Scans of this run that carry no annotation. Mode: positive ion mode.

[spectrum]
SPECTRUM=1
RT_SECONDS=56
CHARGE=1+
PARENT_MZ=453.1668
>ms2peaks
Mz=95.038; i=19 | Mz=144.127; i=19 | Mz=253.004; i=25 | Mz=305.247; i=25 |
Mz=339.228; i=174 | Mz=368.193; i=41 | Mz=371.162; i=159 | Mz=385.233; i=274 |
Mz=393.276; i=45 | Mz=453.167; i=999

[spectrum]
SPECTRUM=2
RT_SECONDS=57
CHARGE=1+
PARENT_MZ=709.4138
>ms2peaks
Mz=95.087; i=123 | Mz=198.020; i=125 | Mz=200.137; i=145 | Mz=213.050; i=132 |
Mz=257.074; i=114 | Mz=299.051; i=120 | Mz=311.195; i=273 | Mz=313.212; i=999 |
Mz=341.207; i=171 | Mz=357.202; i=281 | Mz=359.216; i=630 | Mz=395.180; i=205 |
Mz=402.158; i=124 | Mz=459.487; i=124 | Mz=530.497; i=122 | Mz=691.415; i=252

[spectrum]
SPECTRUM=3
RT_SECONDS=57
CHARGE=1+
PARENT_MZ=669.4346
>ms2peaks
Mz=151.076; i=60 | Mz=191.069; i=198 | Mz=255.185; i=57 | Mz=257.114; i=92 |
Mz=275.126; i=162 | Mz=283.265; i=105 | Mz=284.268; i=85 | Mz=287.197; i=81 |
Mz=311.195; i=277 | Mz=312.299; i=95 | Mz=313.212; i=138 | Mz=319.228; i=115 |
Mz=333.202; i=237 | Mz=346.208; i=67 | Mz=355.190; i=260 | Mz=357.202; i=465 |
Mz=359.220; i=177 | Mz=373.200; i=251 | Mz=434.192; i=61 | Mz=588.248; i=84 |
Mz=669.437; i=999

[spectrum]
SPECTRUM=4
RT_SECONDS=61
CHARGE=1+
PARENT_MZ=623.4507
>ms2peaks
Mz=235.130; i=154 | Mz=311.219; i=454 | Mz=317.210; i=49 | Mz=335.219; i=999 |
Mz=351.220; i=29 | Mz=353.229; i=63 | Mz=623.451; i=845

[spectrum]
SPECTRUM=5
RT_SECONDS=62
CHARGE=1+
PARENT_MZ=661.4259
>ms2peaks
Mz=109.102; i=20 | Mz=121.123; i=17 | Mz=191.068; i=67 | Mz=191.175; i=17 |
Mz=198.017; i=32 | Mz=257.116; i=59 | Mz=273.111; i=46 | Mz=275.126; i=67 |
Mz=291.119; i=17 | Mz=293.208; i=24 | Mz=311.219; i=153 | Mz=349.175; i=50 |
Mz=355.188; i=229 | Mz=373.199; i=275 | Mz=391.209; i=205 | Mz=643.410; i=71 |
Mz=661.425; i=999

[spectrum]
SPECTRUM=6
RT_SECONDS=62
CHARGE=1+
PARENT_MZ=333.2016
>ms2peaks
Mz=118.972; i=29 | Mz=287.196; i=999 | Mz=301.214; i=76 | Mz=315.191; i=57 |
Mz=333.202; i=974

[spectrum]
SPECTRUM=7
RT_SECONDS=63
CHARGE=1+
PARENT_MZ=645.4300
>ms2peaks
Mz=87.905; i=17 | Mz=151.825; i=21 | Mz=165.028; i=23 | Mz=168.923; i=20 |
Mz=169.197; i=19 | Mz=190.173; i=20 | Mz=191.069; i=50 | Mz=257.113; i=52 |
Mz=259.131; i=71 | Mz=259.290; i=24 | Mz=275.127; i=48 | Mz=280.273; i=22 |
Mz=287.196; i=255 | Mz=311.220; i=103 | Mz=333.201; i=343 | Mz=339.192; i=31 |
Mz=355.188; i=96 | Mz=357.204; i=499 | Mz=373.198; i=99 | Mz=375.216; i=61 |
Mz=434.080; i=22 | Mz=468.031; i=24 | Mz=494.216; i=22 | Mz=627.420; i=55 |
Mz=645.434; i=999

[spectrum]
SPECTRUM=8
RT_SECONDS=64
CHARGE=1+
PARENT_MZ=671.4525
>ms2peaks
Mz=98.001; i=63 | Mz=110.141; i=58 | Mz=169.987; i=69 | Mz=191.068; i=125 |
Mz=193.856; i=58 | Mz=222.118; i=69 | Mz=257.115; i=97 | Mz=287.198; i=65 |
Mz=308.260; i=62 | Mz=313.212; i=229 | Mz=333.204; i=82 | Mz=355.190; i=169 |
Mz=357.202; i=472 | Mz=359.218; i=293 | Mz=373.199; i=174 | Mz=653.419; i=79 |
Mz=671.451; i=999

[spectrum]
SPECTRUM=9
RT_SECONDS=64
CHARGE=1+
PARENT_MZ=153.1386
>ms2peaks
Mz=84.012; i=368 | Mz=88.991; i=255 | Mz=89.002; i=71 | Mz=102.022; i=558 |
Mz=107.001; i=194 | Mz=112.007; i=404 | Mz=117.960; i=22 | Mz=120.033; i=60 |
Mz=125.038; i=43 | Mz=129.020; i=29 | Mz=130.017; i=999 | Mz=148.027; i=55 |
Mz=153.139; i=705

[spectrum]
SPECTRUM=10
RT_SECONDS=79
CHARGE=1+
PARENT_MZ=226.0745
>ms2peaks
Mz=84.960; i=191 | Mz=90.977; i=58 | Mz=97.992; i=18 | Mz=98.962; i=41 |
Mz=99.969; i=25 | Mz=113.964; i=17 | Mz=114.957; i=199 | Mz=115.964; i=122 |
Mz=116.972; i=132 | Mz=117.980; i=235 | Mz=123.092; i=110 | Mz=126.956; i=33 |
Mz=132.967; i=49 | Mz=133.974; i=17 | Mz=139.988; i=51 | Mz=140.996; i=44 |
Mz=143.959; i=140 | Mz=143.997; i=164 | Mz=154.053; i=210 | Mz=161.946; i=82 |
Mz=161.970; i=305 | Mz=162.007; i=133 | Mz=179.956; i=34 | Mz=182.128; i=26 |
Mz=184.108; i=17 | Mz=184.961; i=25 | Mz=184.986; i=36 | Mz=226.074; i=999

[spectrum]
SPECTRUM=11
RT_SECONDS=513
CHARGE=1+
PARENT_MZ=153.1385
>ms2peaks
Mz=79.997; i=16 | Mz=88.005; i=7 | Mz=89.002; i=186 | Mz=96.081; i=7 |
Mz=98.008; i=41 | Mz=100.015; i=8 | Mz=101.011; i=22 | Mz=112.018; i=33 |
Mz=117.960; i=57 | Mz=135.970; i=33 | Mz=140.976; i=19 | Mz=153.139; i=999

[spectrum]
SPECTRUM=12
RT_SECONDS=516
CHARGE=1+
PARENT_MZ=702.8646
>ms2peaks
Mz=90.977; i=450 | Mz=158.964; i=629 | Mz=226.929; i=49 | Mz=226.951; i=999 |
Mz=294.939; i=60 | Mz=309.934; i=26 | Mz=362.926; i=214 | Mz=430.915; i=61 |
Mz=538.372; i=21

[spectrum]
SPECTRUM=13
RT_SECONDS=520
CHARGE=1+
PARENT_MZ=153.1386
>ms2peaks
Mz=79.997; i=15 | Mz=88.005; i=8 | Mz=89.003; i=142 | Mz=98.008; i=38 |
Mz=100.014; i=11 | Mz=101.011; i=23 | Mz=112.018; i=39 | Mz=117.960; i=62 |
Mz=118.968; i=8 | Mz=125.107; i=5 | Mz=135.970; i=28 | Mz=140.976; i=20 |
Mz=153.139; i=999

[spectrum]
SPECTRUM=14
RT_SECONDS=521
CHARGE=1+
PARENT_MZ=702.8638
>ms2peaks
Mz=90.977; i=358 | Mz=158.964; i=498 | Mz=226.952; i=999 | Mz=294.940; i=41 |
Mz=362.925; i=180 | Mz=430.914; i=55 | Mz=447.838; i=21

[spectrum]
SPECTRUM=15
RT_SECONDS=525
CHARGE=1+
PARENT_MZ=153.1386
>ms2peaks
Mz=79.997; i=11 | Mz=88.005; i=9 | Mz=89.002; i=135 | Mz=98.008; i=34 |
Mz=100.014; i=11 | Mz=101.012; i=23 | Mz=112.018; i=39 | Mz=117.960; i=55 |
Mz=135.970; i=23 | Mz=140.975; i=15 | Mz=153.139; i=999

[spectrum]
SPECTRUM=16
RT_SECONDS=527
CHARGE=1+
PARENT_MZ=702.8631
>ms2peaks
Mz=90.977; i=387 | Mz=158.964; i=474 | Mz=226.951; i=999 | Mz=294.939; i=50 |
Mz=362.927; i=189 | Mz=430.913; i=48

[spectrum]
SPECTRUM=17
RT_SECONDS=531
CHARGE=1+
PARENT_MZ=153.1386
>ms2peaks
Mz=79.997; i=7 | Mz=88.005; i=6 | Mz=89.003; i=125 | Mz=98.008; i=28 |
Mz=100.014; i=8 | Mz=101.012; i=17 | Mz=112.018; i=20 | Mz=117.960; i=45 |
Mz=118.968; i=5 | Mz=135.970; i=21 | Mz=140.975; i=14 | Mz=153.139; i=999

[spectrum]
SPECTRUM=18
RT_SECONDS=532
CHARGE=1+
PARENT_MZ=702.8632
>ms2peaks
Mz=90.977; i=357 | Mz=158.964; i=452 | Mz=226.951; i=999 | Mz=294.941; i=36 |
Mz=362.927; i=166 | Mz=430.914; i=51

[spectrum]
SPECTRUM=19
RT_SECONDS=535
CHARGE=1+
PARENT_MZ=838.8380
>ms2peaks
Mz=90.977; i=264 | Mz=109.078; i=25 | Mz=158.964; i=482 | Mz=226.952; i=999 |
Mz=294.940; i=52 | Mz=362.926; i=255 | Mz=388.851; i=30 | Mz=430.915; i=161 |
Mz=498.904; i=26 | Mz=546.982; i=27 | Mz=786.391; i=29

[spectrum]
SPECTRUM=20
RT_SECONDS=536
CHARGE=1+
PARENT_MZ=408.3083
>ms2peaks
Mz=81.019; i=744 | Mz=94.027; i=366 | Mz=95.035; i=51 | Mz=108.042; i=81 |
Mz=122.058; i=97 | Mz=136.073; i=123 | Mz=150.089; i=151 | Mz=164.105; i=232 |
Mz=178.120; i=162 | Mz=192.136; i=122 | Mz=206.151; i=177 | Mz=221.175; i=272 |
Mz=236.163; i=55 | Mz=248.161; i=84 | Mz=250.178; i=999 | Mz=266.173; i=324 |
Mz=406.290; i=45

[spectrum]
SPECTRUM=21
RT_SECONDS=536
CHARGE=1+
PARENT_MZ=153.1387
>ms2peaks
Mz=79.997; i=9 | Mz=89.003; i=112 | Mz=96.081; i=6 | Mz=98.008; i=29 |
Mz=100.014; i=9 | Mz=101.012; i=20 | Mz=112.018; i=20 | Mz=117.960; i=44 |
Mz=135.970; i=22 | Mz=140.975; i=14 | Mz=153.139; i=999

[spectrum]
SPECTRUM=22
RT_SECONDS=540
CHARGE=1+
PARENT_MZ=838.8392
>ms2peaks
Mz=90.977; i=268 | Mz=158.964; i=378 | Mz=226.951; i=999 | Mz=294.938; i=39 |
Mz=362.926; i=197 | Mz=388.143; i=24 | Mz=430.914; i=174 | Mz=582.715; i=21 |
Mz=634.687; i=23 | Mz=775.522; i=24

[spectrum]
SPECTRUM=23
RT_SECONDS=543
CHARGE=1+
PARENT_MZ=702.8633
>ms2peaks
Mz=90.977; i=369 | Mz=158.964; i=478 | Mz=226.951; i=999 | Mz=294.939; i=36 |
Mz=362.927; i=172 | Mz=430.915; i=45

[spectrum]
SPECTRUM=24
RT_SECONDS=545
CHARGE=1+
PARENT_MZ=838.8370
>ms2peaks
Mz=90.977; i=275 | Mz=112.968; i=20 | Mz=158.964; i=465 | Mz=226.952; i=999 |
Mz=272.703; i=21 | Mz=294.940; i=58 | Mz=362.926; i=252 | Mz=430.914; i=198 |
Mz=540.521; i=28

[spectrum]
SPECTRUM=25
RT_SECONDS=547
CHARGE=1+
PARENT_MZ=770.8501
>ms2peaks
Mz=90.977; i=364 | Mz=104.118; i=24 | Mz=141.023; i=21 | Mz=158.964; i=477 |
Mz=201.104; i=25 | Mz=226.951; i=999 | Mz=294.940; i=31 | Mz=321.189; i=23 |
Mz=348.220; i=25 | Mz=362.926; i=210 | Mz=378.405; i=30 | Mz=395.002; i=24 |
Mz=430.914; i=96

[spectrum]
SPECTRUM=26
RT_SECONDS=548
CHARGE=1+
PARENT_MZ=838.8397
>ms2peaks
Mz=90.977; i=320 | Mz=158.964; i=433 | Mz=226.951; i=999 | Mz=294.936; i=47 |
Mz=362.926; i=219 | Mz=430.914; i=141 | Mz=498.903; i=30 | Mz=783.093; i=20

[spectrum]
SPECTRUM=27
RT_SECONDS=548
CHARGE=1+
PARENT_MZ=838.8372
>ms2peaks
Mz=90.977; i=280 | Mz=158.964; i=396 | Mz=226.951; i=999 | Mz=294.939; i=42 |
Mz=362.926; i=182 | Mz=430.914; i=181 | Mz=496.190; i=21 | Mz=699.507; i=23

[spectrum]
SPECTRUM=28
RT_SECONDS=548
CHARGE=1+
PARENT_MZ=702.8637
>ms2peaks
Mz=90.977; i=353 | Mz=158.964; i=477 | Mz=226.951; i=999 | Mz=294.939; i=30 |
Mz=362.926; i=178 | Mz=430.915; i=45

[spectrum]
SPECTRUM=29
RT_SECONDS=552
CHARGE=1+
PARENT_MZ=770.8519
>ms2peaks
Mz=90.977; i=360 | Mz=158.964; i=515 | Mz=226.952; i=999 | Mz=294.940; i=21 |
Mz=327.309; i=23 | Mz=362.927; i=182 | Mz=430.915; i=79 | Mz=574.101; i=25

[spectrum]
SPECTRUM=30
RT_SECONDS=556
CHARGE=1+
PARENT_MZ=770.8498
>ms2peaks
Mz=90.977; i=393 | Mz=158.964; i=396 | Mz=226.952; i=999 | Mz=294.940; i=48 |
Mz=362.927; i=199 | Mz=430.914; i=106 | Mz=482.835; i=23 | Mz=510.193; i=20

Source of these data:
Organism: Stachytarpheta cayennensis
Instrument: Q Exactive
Latitude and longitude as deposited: 21.64 N, 158.07 W
Material: plant
Method: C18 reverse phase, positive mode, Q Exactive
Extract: methanol-water (4:1)
Project: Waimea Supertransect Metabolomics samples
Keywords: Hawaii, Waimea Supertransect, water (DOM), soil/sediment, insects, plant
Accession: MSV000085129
